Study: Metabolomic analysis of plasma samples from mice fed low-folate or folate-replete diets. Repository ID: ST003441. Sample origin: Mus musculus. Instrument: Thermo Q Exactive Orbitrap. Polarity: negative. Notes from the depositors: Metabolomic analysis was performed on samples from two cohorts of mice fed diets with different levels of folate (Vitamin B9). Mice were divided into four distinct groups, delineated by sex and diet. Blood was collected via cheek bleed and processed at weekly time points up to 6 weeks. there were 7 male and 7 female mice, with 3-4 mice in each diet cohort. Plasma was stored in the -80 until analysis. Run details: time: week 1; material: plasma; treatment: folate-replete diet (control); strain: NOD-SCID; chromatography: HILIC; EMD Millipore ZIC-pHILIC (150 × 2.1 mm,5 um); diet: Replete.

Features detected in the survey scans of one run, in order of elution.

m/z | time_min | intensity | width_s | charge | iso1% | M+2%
310.979 | 12.57 | 6.6e4 | 11 | - | - | -
169.012 | 12.57 | 4.6e4 | 7 | - | - | -
173.046 | 12.57 | 4.5e4 | 37 | - | - | -
345.080 | 12.57 | 4.1e4 | 8 | - | - | -
234.984 | 12.59 | 1.3e5 | 13 | - | - | -
332.961 | 12.59 | 5.1e4 | 19 | - | - | -
157.015 | 12.61 | 2.6e5 | 9 | - | - | -
205.036 | 12.61 | 2.4e5 | 9 | - | - | -
251.033 | 12.61 | 5.8e4 | 15 | - | - | -
153.067 | 12.61 | 4.4e4 | 29 | - | - | -
273.014 | 12.61 | 4.3e4 | 15 | - | - | -
238.902 | 12.61 | 3.8e4 | 22 | - | - | -
191.013 | 12.63 | 3.6e5 | 11 | - | - | -
264.952 | 12.65 | 7.9e4 | 48 | - | - | -
171.075 | 12.65 | 3.9e4 | 15 | - | - | -
285.155 | 12.67 | 8.8e4 | 14 | - | - | -
236.912 | 12.69 | 4.2e4 | 17 | - | - | -
85.030 | 12.71 | 1.8e5 | 5 | - | - | -
305.049 | 12.71 | 1.2e5 | 18 | - | - | -
251.042 | 12.71 | 6.5e4 | 15 | - | - | -
239.017 | 12.71 | 4.0e4 | 42 | - | - | -
125.900 | 12.73 | 2.2e5 | 37 | - | - | -
85.030 | 12.79 | 1.6e5 | 22 | - | - | -
78.959 | 12.79 | 1.3e5 | 24 | - | - | -
139.007 | 12.79 | 1.2e5 | 36 | - | - | -
190.949 | 12.79 | 5.7e4 | 9 | - | - | -
154.999 | 12.85 | 1.1e5 | 11 | - | - | -
154.063 | 12.85 | 8.9e4 | 39 | - | - | -
208.935 | 12.87 | 7.7e4 | 29 | - | - | -
188.940 | 12.91 | 6.8e4 | 43 | - | - | -
888.573 | 12.91 | 5.2e4 | 33 | - | - | -
159.114 | 12.93 | 7.4e4 | 18 | - | - | -
308.058 | 12.93 | 6.3e4 | 51 | - | - | -
196.929 | 12.93 | 5.8e4 | 43 | - | - | -
118.952 | 12.93 | 4.3e4 | 48 | - | - | -
123.902 | 12.95 | 4.0e5 | 18 | - | - | -
170.997 | 12.95 | 1.3e5 | 33 | - | - | -
155.947 | 12.95 | 8.4e4 | 38 | - | - | -
194.906 | 12.97 | 6.8e4 | 27 | - | - | -
306.077 | 12.97 | 4.6e4 | 59 | - | - | -
292.892 | 12.99 | 1.4e5 | 34 | - | - | -
310.903 | 12.99 | 7.5e4 | 32 | - | - | -
252.925 | 12.99 | 5.8e4 | 32 | - | - | -
116.929 | 12.99 | 3.9e4 | 47 | - | - | -
228.932 | 13.01 | 8.2e4 | 37 | - | - | -
406.904 | 13.01 | 7.5e4 | 49 | 1 | 27 | -
234.914 | 13.03 | 8.0e4 | 38 | - | - | -
320.896 | 13.03 | 5.4e4 | 42 | 1 | 22 | -
232.925 | 13.05 | 3.6e5 | 36 | - | - | -
174.955 | 13.05 | 1.1e5 | 36 | - | - | -
224.916 | 13.05 | 5.8e4 | 41 | - | - | -
293.177 | 13.07 | 3.6e5 | 441 | - | - | -
173.958 | 13.07 | 1.8e5 | 36 | 1 | 16 | -
336.899 | 13.07 | 1.4e5 | 48 | - | - | -
233.925 | 13.07 | 5.7e4 | 29 | - | - | -
158.945 | 13.07 | 4.9e4 | 49 | - | - | -
174.947 | 13.09 | 1.6e5 | 49 | - | - | -
125.900 | 13.09 | 1.4e5 | 11 | - | - | -
156.944 | 13.09 | 8.7e4 | 46 | - | - | -
204.914 | 13.09 | 6.0e4 | 46 | - | - | -
78.959 | 13.13 | 1.0e5 | 10 | - | - | -
298.914 | 13.13 | 8.6e4 | 54 | - | - | -
358.881 | 13.15 | 6.1e4 | 43 | - | - | -
221.155 | 13.15 | 4.9e4 | 265 | - | - | -
294.180 | 13.17 | 7.9e4 | 316 | - | - | -
78.959 | 13.19 | 9.8e4 | 40 | - | - | -
180.959 | 13.19 | 5.9e4 | 36 | - | - | -
222.916 | 13.19 | 4.4e4 | 38 | - | - | -
94.983 | 13.21 | 6.0e4 | 6 | - | - | -
162.961 | 13.23 | 1.4e5 | 47 | - | - | -
280.904 | 13.23 | 5.8e4 | 49 | - | - | -
206.047 | 13.25 | 5.7e4 | 59 | - | - | -
140.966 | 13.25 | 4.0e4 | 40 | - | - | -
140.979 | 13.27 | 6.8e4 | 48 | - | - | -
134.974 | 13.27 | 6.7e4 | 43 | - | - | -
314.888 | 13.27 | 4.5e4 | 53 | - | - | -
206.951 | 13.27 | 4.1e4 | 34 | - | - | -
194.940 | 13.29 | 9.0e4 | 44 | - | - | -
156.956 | 13.29 | 4.2e4 | 35 | - | - | -
386.034 | 13.43 | 2.1e5 | 13 | 1 | 11 | 9
323.147 | 13.43 | 3.9e4 | 16 | - | - | -
389.038 | 13.45 | 8.4e4 | 11 | - | - | -
287.040 | 13.47 | 5.7e4 | 34 | - | - | -
265.058 | 13.53 | 2.4e5 | 26 | 1 | 7 | -
331.185 | 13.53 | 7.7e4 | 20 | 1 | 24 | 17
433.146 | 13.53 | 5.1e4 | 22 | - | - | -
219.067 | 13.57 | 7.4e4 | 26 | - | - | -
229.081 | 13.57 | 5.3e4 | 24 | - | - | -
146.096 | 13.59 | 4.0e4 | 20 | - | - | -
185.091 | 13.63 | 3.1e5 | 25 | 1 | 8 | -
353.179 | 13.63 | 1.1e5 | 19 | 1 | 15 | -
141.067 | 13.63 | 4.3e4 | 36 | - | - | -
146.102 | 13.65 | 3.4e5 | 22 | 1 | 7 | -
203.089 | 13.65 | 9.5e4 | 33 | - | - | -
427.010 | 13.65 | 4.2e4 | 28 | - | - | -
371.177 | 13.65 | 4.0e4 | 19 | - | - | -
153.113 | 13.67 | 2.5e5 | 23 | - | - | -
181.060 | 13.67 | 7.3e4 | 23 | - | - | -
251.063 | 13.67 | 5.8e4 | 31 | - | - | -
143.108 | 13.69 | 3.6e5 | 13 | - | - | -
419.151 | 13.69 | 7.1e4 | 23 | - | - | -
96.009 | 13.69 | 6.5e4 | 92 | - | - | -
334.143 | 13.69 | 4.7e4 | 25 | - | - | -
243.082 | 13.69 | 4.3e4 | 33 | - | - | -
313.187 | 13.75 | 4.4e5 | 31 | 1 | 13 | -
143.108 | 13.75 | 3.5e5 | 12 | - | - | -
269.074 | 13.75 | 5.0e4 | 29 | - | - | -
319.064 | 13.77 | 1.8e5 | 26 | 1 | 10 | 9
291.056 | 13.79 | 1.0e5 | 33 | - | - | -
321.201 | 13.81 | 4.9e4 | 25 | - | - | -
162.961 | 13.89 | 9.5e4 | 19 | - | - | -
188.940 | 13.89 | 4.9e4 | 20 | - | - | -
280.904 | 13.89 | 4.9e4 | 19 | - | - | -
228.932 | 13.89 | 4.5e4 | 16 | - | - | -
204.914 | 13.89 | 3.8e4 | 18 | - | - | -
143.108 | 13.99 | 3.6e5 | 6 | - | - | -
341.193 | 13.99 | 2.3e5 | 17 | 1 | 13 | -
363.175 | 13.99 | 4.4e4 | 13 | - | - | -
125.900 | 13.99 | 4.1e4 | 16 | - | - | -
173.095 | 13.99 | 4.0e4 | 22 | - | - | -
138.094 | 14.03 | 2.4e5 | 6 | - | - | -
315.046 | 14.03 | 3.9e4 | 36 | - | - | -
271.082 | 14.05 | 5.4e4 | 24 | - | - | -
253.077 | 14.07 | 5.5e4 | 29 | - | - | -
413.163 | 14.09 | 5.1e4 | 22 | - | - | -
391.181 | 14.11 | 1.8e5 | 22 | 1 | 14 | -
575.303 | 14.11 | 4.1e4 | 18 | - | - | -
143.108 | 14.13 | 3.8e5 | 8 | - | - | -
174.102 | 14.13 | 1.6e5 | 22 | 1 | 7 | -
293.064 | 14.13 | 1.5e5 | 26 | - | - | -
565.295 | 14.13 | 1.2e5 | 14 | 1 | 23 | -
211.061 | 14.13 | 1.1e5 | 28 | - | - | -
695.444 | 14.13 | 8.1e4 | 12 | 1 | 33 | -
357.225 | 14.13 | 7.6e4 | 17 | - | - | -
279.069 | 14.13 | 5.3e4 | 32 | - | - | -
401.189 | 14.13 | 4.3e4 | 20 | - | - | -
705.452 | 14.13 | 4.1e4 | 12 | - | - | -
347.071 | 14.13 | 3.9e4 | 24 | - | - | -
156.078 | 14.15 | 3.6e5 | 20 | 1 | 7 | -
521.329 | 14.15 | 3.5e5 | 13 | 1 | 20 | -
347.217 | 14.15 | 2.5e5 | 16 | 1 | 17 | -
384.193 | 14.15 | 1.6e5 | 25 | 1 | 18 | -
531.337 | 14.15 | 1.2e5 | 13 | 1 | 18 | -
182.110 | 14.15 | 6.9e4 | 20 | - | - | -
485.027 | 14.15 | 4.8e4 | 25 | - | - | -
543.311 | 14.15 | 4.4e4 | 14 | - | - | -
138.094 | 14.17 | 4.0e5 | 8 | - | - | -
379.207 | 14.17 | 2.9e5 | 18 | 1 | 7 | -
235.079 | 14.17 | 2.4e5 | 36 | - | - | -
205.095 | 14.17 | 1.3e5 | 26 | - | - | -
229.062 | 14.17 | 7.0e4 | 26 | - | - | -
194.034 | 14.17 | 4.0e4 | 24 | - | - | -
385.174 | 14.19 | 6.9e4 | 18 | - | - | -
173.099 | 14.21 | 8.1e4 | 14 | - | - | -
213.085 | 14.21 | 6.7e4 | 26 | - | - | -
165.089 | 14.21 | 3.8e4 | 18 | - | - | -
362.149 | 14.27 | 5.9e4 | 32 | - | - | -
173.114 | 14.27 | 4.4e4 | 17 | - | - | -
187.071 | 14.29 | 5.6e4 | 26 | - | - | -
301.051 | 14.31 | 1.1e5 | 41 | - | - | -
245.088 | 14.33 | 3.8e4 | 29 | - | - | -
143.108 | 14.35 | 3.4e5 | 10 | - | - | -
114.936 | 14.45 | 4.7e4 | 6 | - | - | -
887.313 | 14.47 | 4.2e4 | 18 | 2 | 78 | -
96.978 | 14.49 | 1.2e5 | 11 | - | - | -
143.108 | 14.53 | 3.2e5 | 17 | - | - | -
187.121 | 14.57 | 5.6e4 | 22 | - | - | -
114.936 | 14.57 | 4.8e4 | 5 | - | - | -
143.108 | 14.73 | 3.3e5 | 6 | - | - | -
125.900 | 14.73 | 4.1e4 | 13 | - | - | -
96.970 | 14.77 | 2.0e5 | 113 | - | - | -
125.900 | 14.85 | 4.1e4 | 10 | - | - | -
116.929 | 14.96 | 3.2e5 | 25 | - | - | -
143.108 | 14.96 | 3.1e5 | 5 | - | - | -
125.900 | 15.00 | 4.7e4 | 12 | - | - | -
116.929 | 15.02 | 3.4e5 | 110 | - | - | -
143.108 | 15.02 | 3.2e5 | 10 | - | - | -
117.929 | 15.08 | 3.8e4 | 93 | - | - | -
276.932 | 15.10 | 9.1e4 | 171 | - | - | -
206.047 | 15.12 | 7.5e4 | 195 | - | - | -
125.900 | 15.16 | 5.1e4 | 15 | - | - | -
94.993 | 15.18 | 1.1e5 | 101 | - | - | -
143.108 | 15.20 | 3.2e5 | 5 | - | - | -
143.108 | 15.26 | 3.2e5 | 18 | - | - | -
298.914 | 15.26 | 1.1e5 | 189 | - | - | -
114.933 | 15.28 | 3.8e4 | 13 | - | - | -
112.938 | 15.30 | 4.6e5 | 11 | - | - | -
114.936 | 15.34 | 4.7e4 | 19 | - | - | -
280.904 | 15.40 | 8.0e4 | 186 | - | - | -
358.882 | 15.48 | 7.5e4 | 163 | - | - | -
194.940 | 15.52 | 1.2e5 | 177 | - | - | -
125.900 | 15.54 | 6.6e4 | 18 | - | - | -
197.959 | 15.62 | 4.6e4 | 228 | - | - | -
143.108 | 15.70 | 3.1e5 | 6 | - | - | -
258.922 | 15.72 | 2.1e5 | 186 | - | - | -
259.921 | 15.72 | 4.0e4 | 156 | - | - | -
78.959 | 15.74 | 5.3e4 | 6 | - | - | -
118.942 | 15.74 | 4.4e4 | 16 | - | - | -
484.881 | 15.76 | 5.5e4 | 25 | 1 | 30 | 23
194.906 | 15.78 | 4.3e5 | 161 | - | - | -
260.874 | 15.78 | 2.6e5 | 19 | - | - | -
406.904 | 15.78 | 2.4e5 | 117 | - | - | -
254.982 | 15.78 | 1.1e5 | 13 | - | - | -
208.935 | 15.78 | 8.5e4 | 85 | - | - | -
272.884 | 15.78 | 8.4e4 | 160 | - | - | -
396.867 | 15.78 | 4.5e4 | 35 | 1 | 33 | -
292.892 | 15.80 | 2.4e5 | 132 | - | - | -
123.902 | 15.80 | 2.1e5 | 52 | - | - | -
336.899 | 15.80 | 1.7e5 | 123 | 1 | 24 | 15
158.926 | 15.80 | 9.3e4 | 18 | - | - | -
257.925 | 15.80 | 5.8e4 | 173 | - | - | -
370.870 | 15.80 | 5.5e4 | 51 | 1 | 25 | -
293.892 | 15.80 | 5.1e4 | 111 | - | - | -
335.903 | 15.80 | 4.4e4 | 115 | - | - | -
282.856 | 15.82 | 1.2e5 | 17 | - | - | -
78.959 | 15.82 | 5.9e4 | 6 | - | - | -
125.900 | 15.84 | 7.8e4 | 18 | - | - | -
318.859 | 15.86 | 1.6e5 | 18 | - | - | -
407.903 | 15.86 | 5.5e4 | 109 | - | - | -
143.108 | 15.88 | 3.2e5 | 11 | - | - | -
340.841 | 15.88 | 4.9e4 | 18 | - | - | -
286.913 | 15.94 | 4.2e4 | 82 | - | - | -
210.932 | 15.98 | 3.9e4 | 85 | - | - | -
143.108 | 16.05 | 3.0e5 | 8 | - | - | -
125.900 | 16.05 | 7.8e4 | 19 | - | - | -
233.925 | 16.07 | 1.3e5 | 140 | - | - | -
195.906 | 16.07 | 7.0e4 | 152 | - | - | -
140.966 | 16.07 | 4.7e4 | 194 | - | - | -
310.903 | 16.13 | 1.4e5 | 115 | - | - | -
165.093 | 16.19 | 7.5e4 | 225 | - | - | -
143.108 | 16.21 | 3.2e5 | 17 | - | - | -
156.956 | 16.21 | 7.6e4 | 182 | - | - | -
220.937 | 16.21 | 7.4e4 | 196 | - | - | -
398.826 | 16.23 | 3.9e4 | 16 | - | - | -
114.937 | 16.25 | 4.6e4 | 57 | - | - | -
78.959 | 16.25 | 4.2e4 | 18 | - | - | -
134.961 | 16.29 | 3.8e4 | 166 | - | - | -
174.963 | 16.35 | 4.6e4 | 140 | - | - | -
139.007 | 16.37 | 1.8e5 | 154 | - | - | -
78.959 | 16.37 | 4.1e4 | 59 | - | - | -
143.108 | 16.41 | 3.0e5 | 5 | - | - | -
114.936 | 16.47 | 4.6e4 | 8 | - | - | -
156.944 | 16.49 | 1.4e5 | 188 | - | - | -
143.108 | 16.51 | 3.3e5 | 7 | - | - | -
123.902 | 16.51 | 2.4e5 | 36 | - | - | -
170.997 | 16.51 | 1.6e5 | 145 | - | - | -
155.947 | 16.51 | 1.5e5 | 162 | - | - | -
250.948 | 16.61 | 1.2e5 | 189 | - | - | -
143.108 | 16.65 | 3.3e5 | 16 | - | - | -
328.926 | 16.65 | 1.8e5 | 185 | - | - | -
125.900 | 16.65 | 8.4e4 | 28 | - | - | -
173.958 | 16.67 | 3.1e5 | 169 | - | - | -
174.955 | 16.67 | 2.0e5 | 165 | - | - | -
234.922 | 16.73 | 8.0e4 | 144 | - | - | -
114.936 | 16.81 | 3.9e4 | 16 | - | - | -
125.900 | 16.87 | 8.0e4 | 34 | - | - | -
314.887 | 16.91 | 1.2e5 | 175 | - | - | -
392.865 | 16.91 | 5.8e4 | 171 | - | - | -
414.847 | 16.93 | 5.8e4 | 131 | - | - | -
320.897 | 16.95 | 9.1e4 | 188 | - | - | -
74.994 | 16.95 | 3.9e4 | 230 | - | - | -
143.108 | 17.03 | 3.0e5 | 8 | - | - | -
222.916 | 17.03 | 9.9e4 | 180 | - | - | -
114.936 | 17.07 | 4.5e4 | 37 | - | - | -
154.960 | 17.13 | 7.8e4 | 182 | - | - | -
354.880 | 17.15 | 5.2e4 | 85 | - | - | -
94.993 | 17.26 | 1.8e5 | 92 | - | - | -
436.829 | 17.28 | 4.2e4 | 83 | - | - | -
143.108 | 17.30 | 3.3e5 | 16 | - | - | -
180.959 | 17.34 | 1.0e5 | 182 | - | - | -
172.971 | 17.34 | 7.5e4 | 165 | - | - | -
178.935 | 17.34 | 4.6e4 | 65 | - | - | -
116.960 | 17.34 | 4.2e4 | 204 | - | - | -
336.869 | 17.38 | 4.8e4 | 109 | - | - | -
254.920 | 17.44 | 8.5e4 | 136 | - | - | -
204.914 | 17.46 | 1.4e5 | 165 | - | - | -
312.012 | 17.46 | 7.7e4 | 89 | - | - | -
94.993 | 17.54 | 2.0e5 | 23 | - | - | -
310.878 | 17.54 | 1.1e5 | 34 | - | - | -
246.930 | 17.54 | 9.3e4 | 64 | 1 | 12 | 16
262.909 | 17.54 | 6.8e4 | 71 | - | - | -
377.984 | 17.54 | 5.9e4 | 36 | - | - | -
244.906 | 17.56 | 1.4e5 | 62 | - | - | -
376.862 | 17.56 | 5.9e4 | 62 | - | - | -
328.880 | 17.56 | 5.6e4 | 15 | - | - | -
224.916 | 17.56 | 4.3e4 | 77 | - | - | -
312.903 | 17.56 | 3.9e4 | 30 | - | - | -
360.889 | 17.56 | 3.8e4 | 87 | - | - | -
394.852 | 17.58 | 4.1e4 | 14 | - | - | -
169.099 | 17.60 | 1.3e5 | 195 | - | - | -
350.871 | 17.60 | 9.4e4 | 13 | - | - | -
416.843 | 17.60 | 7.8e4 | 11 | - | - | -
434.857 | 17.60 | 7.1e4 | 7 | - | - | -
417.977 | 17.60 | 4.1e4 | 13 | - | - | -
291.896 | 17.60 | 3.9e4 | 10 | - | - | -
483.948 | 17.60 | 3.8e4 | 7 | - | - | -
540.821 | 17.62 | 5.7e4 | 7 | - | - | -
456.835 | 17.62 | 4.8e4 | 8 | - | - | -
450.843 | 17.62 | 4.4e4 | 5 | - | - | -
522.806 | 17.62 | 4.3e4 | 7 | - | - | -
409.868 | 17.62 | 4.2e4 | 5 | - | - | -
356.886 | 17.62 | 4.2e4 | 6 | - | - | -
840.707 | 17.62 | 3.9e4 | 7 | - | - | -
646.788 | 17.62 | 3.9e4 | 6 | - | - | -
143.108 | 17.64 | 3.5e5 | 10 | - | - | -
144.976 | 17.64 | 2.7e5 | 6 | - | - | -
384.877 | 17.64 | 1.0e5 | 7 | - | - | -
417.863 | 17.64 | 7.4e4 | 6 | 1 | 41 | -
331.895 | 17.64 | 6.0e4 | 5 | - | - | -
408.856 | 17.64 | 5.0e4 | 7 | - | - | -
351.891 | 17.64 | 4.9e4 | 10 | - | - | -
375.870 | 17.64 | 4.3e4 | 8 | - | - | -
640.783 | 17.64 | 4.3e4 | 6 | - | - | -
576.806 | 17.64 | 3.8e4 | 6 | - | - | -
125.900 | 17.66 | 1.0e5 | 31 | - | - | -
735.756 | 17.66 | 5.0e4 | 6 | - | - | -
799.733 | 17.66 | 4.5e4 | 5 | - | - | -
746.751 | 17.66 | 4.2e4 | 6 | - | - | -
123.902 | 17.68 | 2.7e5 | 19 | - | - | -
789.744 | 17.68 | 7.3e4 | 7 | - | - | -
788.741 | 17.68 | 6.3e4 | 8 | - | - | -
841.725 | 17.68 | 4.6e4 | 6 | - | - | -
127.898 | 17.68 | 4.5e4 | 17 | - | - | -
966.018 | 17.70 | 8.5e4 | 9 | - | - | -
825.064 | 17.70 | 7.3e4 | 9 | - | - | -
838.730 | 17.70 | 4.7e4 | 6 | - | - | -
117.056 | 17.72 | 4.3e4 | 5 | - | - | -
134.986 | 17.72 | 4.1e4 | 7 | - | - | -
194.869 | 17.72 | 4.1e4 | 138 | - | - | -
895.374 | 17.74 | 1.6e5 | 9 | - | - | -
732.431 | 17.74 | 4.8e4 | 3 | - | - | -
873.384 | 17.76 | 2.0e5 | 28 | - | - | -
266.930 | 17.79 | 1.2e5 | 31 | - | - | -
944.027 | 17.79 | 1.1e5 | 9 | - | - | -
168.962 | 17.79 | 9.7e4 | 3 | - | - | -
845.729 | 17.79 | 9.1e4 | 8 | - | - | -
294.921 | 17.81 | 2.0e5 | 7 | - | - | -
102.990 | 17.81 | 1.0e5 | 28 | - | - | -
200.958 | 17.81 | 9.3e4 | 13 | - | - | -
122.962 | 17.83 | 2.2e5 | 16 | - | - | -
580.815 | 17.83 | 2.0e5 | 17 | - | - | -
185.977 | 17.83 | 1.4e5 | 20 | - | - | -
522.864 | 17.83 | 1.3e5 | 18 | - | - | -
416.900 | 17.85 | 4.2e5 | 20 | - | - | -
838.063 | 17.85 | 3.5e5 | 17 | - | - | -
950.692 | 17.85 | 2.8e5 | 14 | - | - | -
156.955 | 17.85 | 1.8e5 | 18 | - | - | -
188.956 | 17.85 | 1.4e5 | 14 | - | - | -
82.973 | 17.85 | 1.3e5 | 22 | - | - | -
246.899 | 17.85 | 1.2e5 | 12 | - | - | -
100.219 | 17.85 | 8.6e4 | 17 | - | - | -
190.955 | 17.87 | 3.9e5 | 21 | - | - | -
845.230 | 17.87 | 2.7e5 | 12 | - | - | -
182.989 | 17.87 | 2.5e5 | 25 | - | - | -
686.281 | 17.87 | 2.4e5 | 18 | 2 | 63 | -
654.792 | 17.87 | 1.7e5 | 16 | - | - | -
142.983 | 17.87 | 1.5e5 | 22 | - | - | -
79.865 | 17.87 | 1.5e5 | 14 | - | - | -
114.936 | 17.87 | 1.3e5 | 8 | - | - | -
384.877 | 17.87 | 1.2e5 | 17 | - | - | -
183.984 | 17.87 | 1.1e5 | 20 | - | - | -
158.989 | 17.87 | 1.1e5 | 12 | - | - | -
286.891 | 17.87 | 9.1e4 | 12 | - | - | -
295.406 | 17.89 | 3.9e5 | 17 | - | - | -
277.925 | 17.89 | 3.8e5 | 15 | - | - | -
256.927 | 17.89 | 3.6e5 | 21 | - | - | -
296.920 | 17.89 | 3.2e5 | 16 | - | - | -
482.872 | 17.89 | 2.7e5 | 18 | - | - | -
468.856 | 17.89 | 1.7e5 | 14 | - | - | -
100.002 | 17.89 | 1.6e5 | 14 | - | - | -
237.933 | 17.89 | 1.5e5 | 22 | - | - | -
402.885 | 17.89 | 1.4e5 | 18 | - | - | -
692.785 | 17.89 | 1.3e5 | 13 | - | - | -
719.099 | 17.89 | 1.1e5 | 14 | - | - | -
79.865 | 17.89 | 9.6e4 | 16 | - | - | -
376.908 | 17.91 | 4.9e5 | 20 | - | - | -
897.709 | 17.91 | 4.6e5 | 15 | - | - | -
970.689 | 17.91 | 4.1e5 | 15 | - | - | -
480.854 | 17.91 | 3.6e5 | 13 | - | - | -
825.232 | 17.91 | 3.3e5 | 16 | - | - | -
91.640 | 17.91 | 3.3e5 | 15 | - | - | -
719.267 | 17.91 | 2.7e5 | 21 | - | - | -
767.419 | 17.91 | 2.6e5 | 9 | - | - | -
171.961 | 17.91 | 2.6e5 | 23 | - | - | -
666.283 | 17.91 | 2.6e5 | 17 | 2 | 67 | -
760.760 | 17.91 | 1.8e5 | 12 | - | - | -
185.972 | 17.91 | 1.6e5 | 25 | - | - | -
164.978 | 17.91 | 1.6e5 | 21 | - | - | -
91.638 | 17.91 | 1.4e5 | 14 | - | - | -
803.074 | 17.91 | 1.2e5 | 14 | - | - | -
372.894 | 17.91 | 1.2e5 | 24 | - | - | -
707.773 | 17.91 | 1.2e5 | 12 | - | - | -
378.887 | 17.91 | 1.2e5 | 15 | - | - | -
107.934 | 17.91 | 1.1e5 | 37 | - | - | -
73.978 | 17.91 | 1.0e5 | 5 | - | - | -
73.728 | 17.91 | 8.8e4 | 20 | - | - | -
803.411 | 17.91 | 8.8e4 | 16 | - | - | -
560.318 | 17.93 | 3.9e5 | 12 | 2 | 42 | -
754.088 | 17.93 | 3.7e5 | 16 | - | - | -
802.743 | 17.93 | 3.4e5 | 17 | - | - | -
